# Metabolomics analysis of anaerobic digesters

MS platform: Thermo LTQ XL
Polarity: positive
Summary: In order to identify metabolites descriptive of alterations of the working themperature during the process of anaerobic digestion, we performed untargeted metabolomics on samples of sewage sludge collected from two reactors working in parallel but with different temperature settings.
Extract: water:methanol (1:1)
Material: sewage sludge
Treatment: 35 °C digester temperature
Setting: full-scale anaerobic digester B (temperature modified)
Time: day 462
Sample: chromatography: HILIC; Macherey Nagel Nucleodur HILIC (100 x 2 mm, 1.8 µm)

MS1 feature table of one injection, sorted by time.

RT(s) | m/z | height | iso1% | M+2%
741 | 268.084 | 9.2e3 | - | -
742 | 123.091 | 1.4e5 | - | -
742 | 165.109 | 5.3e4 | - | -
742 | 158.996 | 3.0e4 | - | -
742 | 288.117 | 2.8e4 | - | -
742 | 178.924 | 7.9e3 | - | -
743 | 697.522 | 1.9e4 | - | -
743 | 524.305 | 1.1e4 | - | -
744 | 164.113 | 1.9e4 | - | -
744 | 222.152 | 1.8e4 | - | -
744 | 146.019 | 1.8e4 | - | -
744 | 435.251 | 1.6e4 | - | -
744 | 370.294 | 9.2e3 | - | -
745 | 80.948 | 3.3e4 | - | -
746 | 268.103 | 3.1e4 | - | -
747 | 386.073 | 1.4e4 | - | -
748 | 458.347 | 1.2e4 | - | -
748 | 305.157 | 8.2e3 | - | -
748 | 326.067 | 7.1e4 | - | -
748 | 594.203 | 3.8e4 | - | -
748 | 64.017 | 2.0e4 | - | -
748 | 601.690 | 1.2e4 | - | -
748 | 287.121 | 1.1e4 | - | -
748 | 466.622 | 1.0e4 | - | -
748 | 98.975 | 8.5e3 | - | -
749 | 450.649 | 4.8e4 | 44 | -
749 | 64.016 | 3.8e4 | - | -
749 | 104.994 | 2.2e4 | - | -
749 | 508.332 | 1.2e4 | - | -
749 | 368.051 | 1.0e4 | - | -
749 | 464.305 | 9.4e3 | - | -
750 | 165.109 | 7.6e4 | - | -
750 | 82.026 | 2.6e4 | - | -
750 | 449.216 | 2.4e4 | - | -
750 | 164.106 | 2.1e4 | - | -
750 | 80.948 | 1.9e4 | - | -
751 | 101.071 | 3.4e4 | - | -
751 | 593.702 | 1.2e4 | - | -
751 | 378.321 | 8.9e3 | - | -
751 | 285.974 | 8.8e3 | - | -
752 | 344.167 | 3.0e5 | 10 | -
752 | 64.017 | 2.9e4 | - | -
752 | 308.089 | 2.2e4 | - | -
752 | 324.063 | 2.1e4 | - | -
752 | 459.635 | 1.5e4 | - | -
752 | 286.102 | 1.5e4 | - | -
752 | 168.122 | 8.8e3 | - | -
752 | 568.331 | 8.4e3 | - | -
753 | 204.141 | 2.8e4 | - | -
753 | 206.046 | 1.8e4 | - | -
753 | 164.116 | 1.0e4 | - | -
753 | 120.969 | 8.5e3 | - | -
753 | 106.971 | 8.5e3 | - | -
754 | 601.189 | 2.6e4 | - | -
754 | 451.648 | 1.9e4 | - | -
754 | 402.047 | 1.3e4 | - | -
754 | 94.929 | 1.0e4 | - | -
755 | 286.107 | 4.2e4 | - | -
755 | 59.061 | 2.3e4 | - | -
755 | 59.059 | 2.1e4 | - | -
755 | 308.087 | 1.5e4 | - | -
755 | 277.062 | 7.9e3 | - | -
756 | 82.026 | 2.2e4 | - | -
756 | 214.084 | 1.4e4 | - | -
756 | 166.113 | 8.6e3 | - | -
756 | 170.128 | 3.3e4 | - | -
756 | 288.117 | 2.8e4 | - | -
756 | 346.163 | 2.6e4 | - | -
756 | 435.250 | 1.6e4 | - | -
756 | 269.101 | 1.2e4 | - | -
756 | 78.955 | 1.1e4 | - | -
756 | 391.284 | 1.1e4 | - | -
756 | 62.981 | 8.6e3 | - | -
757 | 338.967 | 1.2e4 | - | -
757 | 122.945 | 9.9e3 | - | -
757 | 242.087 | 8.6e3 | - | -
759 | 219.097 | 2.1e4 | - | -
760 | 136.940 | 4.1e5 | - | -
760 | 146.094 | 1.9e4 | - | -
761 | 80.948 | 2.4e4 | - | -
761 | 82.026 | 1.7e4 | - | -
761 | 601.188 | 1.6e4 | - | -
762 | 326.067 | 6.5e4 | 16 | -
762 | 311.095 | 1.3e4 | - | -
763 | 105.042 | 6.8e4 | - | -
763 | 117.113 | 1.2e4 | - | -
763 | 217.105 | 1.1e4 | - | -
763 | 241.049 | 8.5e3 | - | -
764 | 288.121 | 1.2e4 | - | -
764 | 193.144 | 9.2e3 | - | -
764 | 602.188 | 8.2e3 | - | -
764 | 123.091 | 2.1e5 | - | -
764 | 81.988 | 8.4e4 | - | -
764 | 120.967 | 2.1e4 | - | -
764 | 324.058 | 8.6e3 | - | -
765 | 101.071 | 3.8e4 | - | -
765 | 212.087 | 3.0e4 | - | -
765 | 324.076 | 2.1e4 | - | -
765 | 289.114 | 1.9e4 | - | -
765 | 153.090 | 1.0e4 | - | -
766 | 286.120 | 5.1e4 | - | -
766 | 79.989 | 4.0e4 | - | -
766 | 308.103 | 1.7e4 | - | -
766 | 60.045 | 1.5e4 | - | -
766 | 243.287 | 9.7e3 | - | -
767 | 165.109 | 8.4e4 | - | -
767 | 258.110 | 1.6e4 | - | -
769 | 136.940 | 3.9e5 | - | -
769 | 610.179 | 8.5e3 | - | -
769 | 384.025 | 8.1e3 | - | -
770 | 286.107 | 5.0e4 | - | -
770 | 286.120 | 4.5e4 | - | -
770 | 118.086 | 3.0e4 | - | -
770 | 273.167 | 1.0e4 | - | -
770 | 286.094 | 9.8e3 | - | -
771 | 123.091 | 2.4e5 | - | -
771 | 288.203 | 1.5e4 | - | -
771 | 508.331 | 1.0e4 | - | -
771 | 240.015 | 7.9e3 | - | -
772 | 98.919 | 1.0e4 | - | -
772 | 451.647 | 8.5e3 | - | -
772 | 326.068 | 5.7e4 | - | -
772 | 122.964 | 2.4e4 | - | -
773 | 459.137 | 1.2e4 | - | -
773 | 524.305 | 1.1e4 | - | -
774 | 82.026 | 2.1e4 | - | -
774 | 179.035 | 1.5e4 | - | -
774 | 206.046 | 1.4e4 | - | -
774 | 114.893 | 1.0e4 | - | -
774 | 590.426 | 8.7e3 | - | -
775 | 364.091 | 3.3e4 | - | -
775 | 344.985 | 1.7e4 | - | -
776 | 192.141 | 9.6e4 | - | -
776 | 164.106 | 4.6e4 | - | -
776 | 153.090 | 8.9e3 | - | -
777 | 551.354 | 1.8e4 | - | -
777 | 269.101 | 1.3e4 | - | -
777 | 243.287 | 9.5e3 | - | -
777 | 194.633 | 9.0e3 | - | -
777 | 267.172 | 8.8e3 | - | -
777 | 384.025 | 8.3e3 | - | -
778 | 508.332 | 1.1e4 | - | -
778 | 286.128 | 9.1e3 | - | -
778 | 420.279 | 7.9e3 | - | -
779 | 176.139 | 3.4e4 | - | -
779 | 114.091 | 1.2e4 | - | -
779 | 464.306 | 1.0e4 | - | -
780 | 104.991 | 1.5e4 | - | -
780 | 308.090 | 1.1e4 | - | -
780 | 104.993 | 1.1e4 | - | -
780 | 153.063 | 9.0e3 | - | -
780 | 146.018 | 9.4e3 | - | -
781 | 158.996 | 5.7e4 | - | -
781 | 324.076 | 1.8e4 | - | -
781 | 324.064 | 1.5e4 | - | -
781 | 568.331 | 1.0e4 | - | -
782 | 362.025 | 1.1e4 | - | -
782 | 398.002 | 8.6e3 | - | -
783 | 123.091 | 2.9e5 | - | -
783 | 178.125 | 4.9e4 | - | -
783 | 507.328 | 3.6e4 | - | -
783 | 138.938 | 3.4e4 | - | -
783 | 419.276 | 3.1e4 | - | -
783 | 402.047 | 1.4e4 | - | -
783 | 455.348 | 1.1e4 | - | -
785 | 165.109 | 1.1e5 | - | -
785 | 268.097 | 3.4e4 | - | -
785 | 345.170 | 2.0e4 | - | -
785 | 80.948 | 1.7e4 | - | -
786 | 326.066 | 5.9e4 | - | -
786 | 346.163 | 1.2e4 | - | -
786 | 207.159 | 8.3e3 | - | -
787 | 286.100 | 1.6e4 | - | -
787 | 286.097 | 1.3e4 | - | -
787 | 286.126 | 1.2e4 | - | -
788 | 112.896 | 2.1e4 | - | -
788 | 324.076 | 1.1e4 | - | -
789 | 309.099 | 6.6e4 | - | -
789 | 98.919 | 1.5e4 | - | -
789 | 117.113 | 1.3e4 | - | -
789 | 78.955 | 9.6e3 | - | -
789 | 158.985 | 8.8e3 | - | -
789 | 286.083 | 8.4e3 | - | -
790 | 326.068 | 4.2e4 | - | -
790 | 508.331 | 1.0e4 | - | -
793 | 136.940 | 3.8e5 | - | -
793 | 123.091 | 2.8e5 | - | -
793 | 286.107 | 3.2e4 | - | -
793 | 146.018 | 1.5e4 | - | -
793 | 182.031 | 9.9e3 | - | -
793 | 61.047 | 9.8e3 | - | -
793 | 207.159 | 9.2e3 | - | -
793 | 455.348 | 8.4e3 | - | -
794 | 112.895 | 3.0e4 | - | -
794 | 386.072 | 7.9e3 | - | -
796 | 164.116 | 1.7e4 | - | -
796 | 146.095 | 1.4e4 | - | -
796 | 398.002 | 1.2e4 | - | -
796 | 373.017 | 8.4e3 | - | -
796 | 136.940 | 3.6e5 | - | -
